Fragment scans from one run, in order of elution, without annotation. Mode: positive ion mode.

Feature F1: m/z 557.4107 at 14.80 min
318.084  9
355.241  8
375.178  8
381.281  11
385.200  12
471.153  17
494.397  16
496.304  11
499.353  9
513.284  8
538.291  12
539.419  19
541.354  9
555.167  100

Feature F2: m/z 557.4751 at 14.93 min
252.272  15
257.048  13
371.268  31
375.432  13
495.417  32
512.339  13
521.385  38
538.161  13
538.437  15
539.132  21
539.353  13
540.358  34
541.318  19
555.231  100

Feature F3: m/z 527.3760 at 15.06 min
197.062  11
213.103  6
255.113  100
256.130  7
327.157  17
491.388  42
492.359  4
493.342  5
508.355  8
509.118  7
509.316  6
510.241  6
525.382  11

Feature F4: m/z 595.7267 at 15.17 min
255.135  32
271.112  20
313.164  100
314.149  12

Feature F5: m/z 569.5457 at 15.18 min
255.117  47
271.156  23
311.178  5
313.173  100
314.176  21
371.229  8
535.317  20

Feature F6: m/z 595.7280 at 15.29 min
255.121  30
256.134  5
271.121  19
313.153  100
314.156  13

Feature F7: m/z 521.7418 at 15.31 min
151.049  4
239.100  44
240.100  8
298.230  4
408.388  5
461.358  100
462.365  33
463.358  7
481.274  4
503.240  6
504.195  5
512.238  7
512.580  5

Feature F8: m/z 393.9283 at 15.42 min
134.086  18
199.078  6
211.105  7
251.131  7
265.246  4
267.143  16
268.148  100
269.132  36
270.114  5
309.237  6
322.219  9
323.221  9
335.209  15

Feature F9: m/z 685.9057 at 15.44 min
367.178  48
473.116  27
515.288  100
555.084  60
599.298  54
615.376  98
617.556  23
639.679  53
640.381  65
651.287  34
659.960  37
665.334  26
667.333  49
670.398  27

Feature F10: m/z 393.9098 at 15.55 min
134.137  35
199.107  8
211.106  8
251.115  10
267.164  19
268.150  100
269.131  36
270.177  7
309.224  6
322.235  17
323.223  17
335.232  14
336.261  8
375.307  6

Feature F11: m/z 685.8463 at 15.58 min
371.280  44
429.215  60
430.230  26
553.866  20
599.194  30
611.304  27
615.434  47
616.467  36
617.421  72
640.280  100
641.267  47
642.305  23
643.332  33
683.380  30

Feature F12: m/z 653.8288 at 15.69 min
271.139  12
313.182  40
314.139  6
329.174  21
330.165  5
371.215  100
372.202  12
373.171  4

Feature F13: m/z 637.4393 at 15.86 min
295.169  11
297.179  13
313.118  7
355.197  42
356.214  9
519.391  18
520.403  10
577.440  100
578.415  29
579.341  6
599.414  7
603.489  7

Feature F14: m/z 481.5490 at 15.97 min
283.161  4
325.188  23
355.214  100
356.192  30
453.284  6
465.118  4

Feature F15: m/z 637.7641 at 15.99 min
237.089  7
295.154  22
297.154  12
313.073  6
355.191  75
356.149  11
380.177  9
519.426  25
520.423  9
535.353  5
577.415  100
578.389  59
579.359  10
621.285  8

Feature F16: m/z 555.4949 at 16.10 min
237.083  4
461.379  20
462.449  4
519.398  100
520.389  32
521.459  7

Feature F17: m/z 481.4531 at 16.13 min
239.039  34
283.099  70
284.147  18
298.156  12
325.178  16
341.175  11
355.174  100
356.154  11
411.191  19
435.215  15
440.129  10
463.101  10
464.262  10
465.290  20

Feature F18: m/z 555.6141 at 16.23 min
371.191  4
461.342  16
462.310  5
519.392  100
520.365  26
521.411  6

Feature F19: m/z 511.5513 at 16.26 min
195.053  26
256.246  40
283.074  88
284.116  80
295.196  25
311.186  32
327.156  100
328.107  27
343.696  23
442.110  26
465.203  25
467.111  32
494.282  34
495.310  61

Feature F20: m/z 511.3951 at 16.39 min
256.219  23
283.144  100
311.193  14
327.150  37
439.241  11
442.710  15
454.173  13
465.396  20
467.231  25
470.804  18
476.246  12
493.183  19
494.309  16
495.451  12

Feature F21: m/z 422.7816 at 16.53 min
134.110  62
135.118  5
148.089  12
195.098  7
296.243  14
322.267  10
336.257  100
337.241  47
338.231  8
350.267  10

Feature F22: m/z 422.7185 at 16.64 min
134.136  30
135.095  4
148.110  14
296.176  8
322.272  9
336.238  100
337.258  42
338.264  8
350.259  9
351.234  6

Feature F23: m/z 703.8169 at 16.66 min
232.156  34
313.279  56
339.247  100
350.104  30
363.917  28
364.191  65
380.105  26
478.231  30
569.439  39
578.710  31
591.395  39
620.309  28
648.335  36
659.565  33

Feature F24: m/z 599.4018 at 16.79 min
371.106  42
415.181  25
437.306  27
449.268  32
511.298  29
519.205  26
524.221  31
524.772  36
539.373  24
555.334  100
580.541  20
581.360  38
582.340  20
597.411  26

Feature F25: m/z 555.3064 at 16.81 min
176.806  26
297.252  29
312.234  26
327.154  88
329.178  21
371.183  100
385.272  24
478.831  22
483.421  21
493.307  36
509.308  34
511.179  89
521.178  24
539.276  21

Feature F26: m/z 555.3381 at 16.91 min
166.116  24
239.036  19
297.001  39
297.244  27
298.231  41
327.087  100
355.091  37
371.121  55
377.272  21
482.368  21
511.144  46
524.522  21
538.545  55
553.346  23

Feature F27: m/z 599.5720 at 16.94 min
237.036  32
303.209  33
371.283  41
442.680  47
493.234  30
520.147  31
524.710  33
533.442  30
543.523  54
555.317  97
556.210  97
565.407  100
582.291  65
589.657  37

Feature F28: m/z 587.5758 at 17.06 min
295.222  16
335.132  97
336.107  14
445.372  8
474.290  54
475.249  18
476.167  8
530.349  100
531.107  12
531.330  22
532.329  11
566.272  9
568.478  10
571.278  12

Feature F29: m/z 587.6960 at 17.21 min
295.304  31
335.168  93
336.098  49
393.138  32
443.147  30
455.272  54
457.209  39
474.259  74
529.129  46
530.370  100
531.336  51
552.960  45
568.449  47
571.353  33

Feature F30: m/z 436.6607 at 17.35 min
134.095  17
148.135  16
195.086  14
239.111  8
310.224  8
322.321  9
336.268  64
337.251  22
350.232  100
351.238  37
364.292  6
365.221  5
391.076  7
419.316  5

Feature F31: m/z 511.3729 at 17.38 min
256.263  28
283.094  100
284.161  15
297.210  15
327.120  46
327.294  18
378.254  15
405.085  17
464.744  13
469.170  17
476.156  29
491.420  25
492.347  26
493.257  42

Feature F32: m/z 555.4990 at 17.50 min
317.176  16
327.104  21
371.124  21
432.273  18
463.350  17
471.865  18
509.117  24
511.165  51
512.194  22
521.416  100
536.405  20
537.204  23
537.382  21
538.449  31

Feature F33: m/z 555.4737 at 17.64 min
208.928  25
237.084  27
283.202  28
327.174  46
343.064  46
371.122  67
489.085  35
511.180  69
513.346  56
521.410  100
536.365  45
536.646  35
537.195  30
537.374  30

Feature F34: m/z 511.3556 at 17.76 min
256.304  58
283.225  100
327.105  66
379.462  36
467.173  41
470.740  47
488.042  52
489.560  44
489.974  39
492.314  46
493.061  37
493.303  58
494.335  40
495.212  47

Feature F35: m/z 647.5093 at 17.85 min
235.057  9
291.084  11
329.194  17
347.162  12
385.238  31
386.176  10
403.256  4
423.252  4
441.285  100
442.270  33
535.263  10
591.336  36
592.270  17
645.199  6

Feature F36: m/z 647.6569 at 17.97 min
235.017  12
291.097  9
329.212  26
347.120  24
385.182  45
386.171  8
403.175  5
423.120  5
441.260  100
442.268  30
535.255  5
537.330  5
591.345  56
592.307  22

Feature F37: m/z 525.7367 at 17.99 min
259.304  56
353.147  60
371.678  49
412.491  60
445.428  47
456.084  77
488.303  50
505.662  54
506.248  66
507.087  48
507.328  50
508.300  100
514.928  57
523.462  50

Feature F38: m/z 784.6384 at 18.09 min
502.046  65
503.313  72
561.442  56
600.616  63
624.058  63
656.740  57
668.334  60
700.711  100
741.461  70
747.576  64
760.210  90
764.320  83
765.409  63
766.609  55

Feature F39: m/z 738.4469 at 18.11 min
236.176  38
276.227  13
411.429  11
456.378  100
457.339  58
474.368  72
475.383  12
482.331  42
483.387  22
500.420  16
558.403  19
576.550  11
690.866  11
702.522  12

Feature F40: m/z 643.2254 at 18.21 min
196.078  56
360.266  46
462.209  49
504.772  43
555.285  42
558.272  47
597.587  43
599.286  60
613.165  44
620.766  43
625.307  52
626.292  100
635.680  61
641.290  57

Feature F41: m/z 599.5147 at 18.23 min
264.119  87
415.342  87
519.122  84
525.147  78
557.924  56
559.474  70
563.491  60
569.147  81
576.646  54
579.975  72
580.552  100
581.194  53
590.584  74
595.253  55

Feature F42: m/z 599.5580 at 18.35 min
220.178  55
317.166  65
327.334  61
401.023  77
450.279  64
476.898  77
500.172  51
523.457  49
553.636  68
563.614  88
577.516  55
580.165  100
580.677  66
582.242  54

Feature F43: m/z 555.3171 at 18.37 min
423.156  56
449.264  53
455.110  100
456.118  44
467.040  62
474.242  49
501.211  48
511.237  54
525.676  61
531.519  68
536.074  55
536.279  77
537.026  48
551.678  40

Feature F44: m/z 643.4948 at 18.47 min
317.147  53
509.211  45
544.305  49
564.381  100
570.462  41
570.708  44
582.505  52
585.300  51
598.342  48
599.176  53
600.289  54
618.773  50
623.990  44
636.773  45

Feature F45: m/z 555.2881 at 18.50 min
455.104  58
456.157  31
473.431  32
494.880  31
496.919  60
508.898  27
523.477  31
530.816  47
532.940  34
536.068  32
537.134  28
538.172  52
552.397  29
552.743  100

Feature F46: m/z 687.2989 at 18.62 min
493.303  8
587.669  10
593.865  7
597.450  7
609.039  8
610.834  7
613.538  9
618.084  8
633.399  9
640.297  8
643.207  11
659.671  7
668.358  26
687.305  100

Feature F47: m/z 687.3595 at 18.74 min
361.906  100
593.880  50
596.745  41
608.988  50
612.087  44
612.612  90
613.523  82
625.286  54
626.954  52
640.263  76
646.910  58
656.147  53
669.450  66
670.396  74

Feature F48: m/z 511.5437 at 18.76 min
259.803  48
384.997  53
405.142  59
414.147  44
473.333  47
473.712  50
487.243  49
492.857  46
494.770  45
495.224  100
496.495  57
497.760  58
504.560  44
508.733  52

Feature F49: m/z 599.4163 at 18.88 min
249.022  79
258.991  46
467.076  57
548.907  58
552.296  57
552.632  42
555.299  100
557.524  44
560.308  59
577.053  44
577.381  55
580.456  64
580.777  46
595.909  93

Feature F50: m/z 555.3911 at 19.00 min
155.866  51
361.819  66
380.023  73
382.084  72
433.185  75
465.036  65
508.652  100
509.907  95
510.483  93
536.307  49
539.938  62
546.991  49
552.086  63
552.622  52

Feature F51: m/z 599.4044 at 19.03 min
319.211  51
471.772  48
493.865  49
494.428  47
518.335  60
538.036  55
541.034  65
555.179  100
556.116  47
570.337  62
583.032  55
583.913  71
585.742  54
589.554  49

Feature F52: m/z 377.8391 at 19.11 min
131.158  20
145.025  20
155.054  25
157.111  37
159.105  100
171.061  29
197.031  32
201.079  24
237.137  21
251.160  92
252.149  34
253.210  93
295.175  33
309.219  59

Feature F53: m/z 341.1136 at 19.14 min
125.099  66
183.147  45
205.178  34
227.053  32
239.150  31
249.057  98
257.180  64
270.213  42
281.022  29
285.260  100
297.304  29
304.242  52
321.303  30
323.960  59

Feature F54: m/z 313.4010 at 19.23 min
111.147  20
123.071  67
135.147  16
137.178  15
152.084  16
173.053  21
187.178  17
230.147  16
237.178  25
240.241  15
255.178  17
257.170  100
258.089  32
275.872  20

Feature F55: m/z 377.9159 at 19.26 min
128.070  23
140.991  19
156.949  22
159.051  100
171.146  51
185.135  38
199.178  24
251.055  22
253.082  55
278.116  20
293.266  23
295.251  24
306.023  20
347.183  21

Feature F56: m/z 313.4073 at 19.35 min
123.116  12
128.999  6
135.115  24
138.116  43
151.022  24
227.130  78
228.080  7
239.232  6
257.300  100
296.271  42
308.961  70

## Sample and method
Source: Fungi
Mass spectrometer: amaZon X
Preparation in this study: Crude extracts of fungal strains in pure culture analysed by UPLC-ESI-MS/MS on an amaZon X ion trap.
Material: crude extract of pure fungal culture
Setting: root endosphere isolate
Method: UPLC-ESI-MS/MS, amaZon X
Title: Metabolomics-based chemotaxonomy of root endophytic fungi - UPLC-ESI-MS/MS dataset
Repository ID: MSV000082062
